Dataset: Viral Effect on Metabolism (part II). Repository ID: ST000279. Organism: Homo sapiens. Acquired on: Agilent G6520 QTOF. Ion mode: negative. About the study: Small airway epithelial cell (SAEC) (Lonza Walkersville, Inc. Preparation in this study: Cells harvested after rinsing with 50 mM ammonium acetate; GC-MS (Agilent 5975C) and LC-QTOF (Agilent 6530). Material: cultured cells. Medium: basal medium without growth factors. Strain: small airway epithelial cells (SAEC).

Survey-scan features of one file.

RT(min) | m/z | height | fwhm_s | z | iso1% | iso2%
20.11 | 463.967 | 2.3e3 | 13 | - | - | -
20.16 | 210.915 | 2.5e3 | 203 | - | - | -
20.18 | 284.267 | 1.7e3 | 245 | - | - | -
20.18 | 1041.043 | 1.2e3 | 11 | - | - | -
20.19 | 196.993 | 1.4e3 | 47 | - | - | -
20.21 | 448.269 | 1.4e3 | 88 | - | - | -
20.23 | 587.972 | 2.4e3 | 16 | 1 | 34 | 22
20.23 | 346.055 | 1.5e3 | 15 | - | - | -
20.23 | 158.927 | 1.4e3 | 10 | - | - | -
20.24 | 419.278 | 1.1e3 | 17 | - | - | -
20.26 | 516.021 | 2.1e3 | 16 | - | - | -
20.26 | 263.475 | 1.6e3 | 15 | - | - | -
20.28 | 549.945 | 3.2e3 | 18 | 1 | 19 | 15
20.28 | 565.927 | 2.6e3 | 18 | - | - | -
20.28 | 448.000 | 1.3e3 | 17 | - | - | -
20.29 | 134.047 | 1.5e3 | 15 | - | - | -
20.31 | 208.935 | 1.5e3 | 56 | - | - | -
20.33 | 391.250 | 1.5e3 | 157 | - | - | -
20.39 | 435.285 | 2.5e3 | 154 | - | - | -
20.41 | 271.082 | 1.1e3 | 35 | - | - | -
20.44 | 463.287 | 1.5e3 | 35 | - | - | -
20.46 | 220.887 | 1.2e3 | 101 | - | - | -
20.46 | 188.937 | 1.1e3 | 21 | - | - | -
20.46 | 477.327 | 1.1e3 | 35 | - | - | -
20.48 | 312.985 | 1.5e3 | 18 | - | - | -
20.49 | 249.022 | 2.4e3 | 13 | - | - | -
20.49 | 487.281 | 1.2e3 | 65 | - | - | -
20.54 | 435.289 | 2.4e3 | 8 | - | - | -
20.54 | 276.222 | 2.1e3 | 307 | - | - | -
20.56 | 209.070 | 1.8e3 | 41 | - | - | -
20.58 | 173.078 | 1.1e3 | 4 | - | - | -
20.64 | 186.979 | 1.8e3 | 17 | - | - | -
20.64 | 188.938 | 1.3e3 | 9 | - | - | -
20.66 | 297.200 | 1.4e3 | 16 | - | - | -
20.69 | 271.027 | 1.5e3 | 53 | - | - | -
20.69 | 173.079 | 1.1e3 | 6 | - | - | -
20.71 | 365.233 | 1.4e3 | 26 | - | - | -
20.71 | 591.331 | 1.2e3 | 8 | - | - | -
20.73 | 176.979 | 1.3e3 | 8 | - | - | -
20.76 | 188.942 | 1.3e3 | 5 | - | - | -
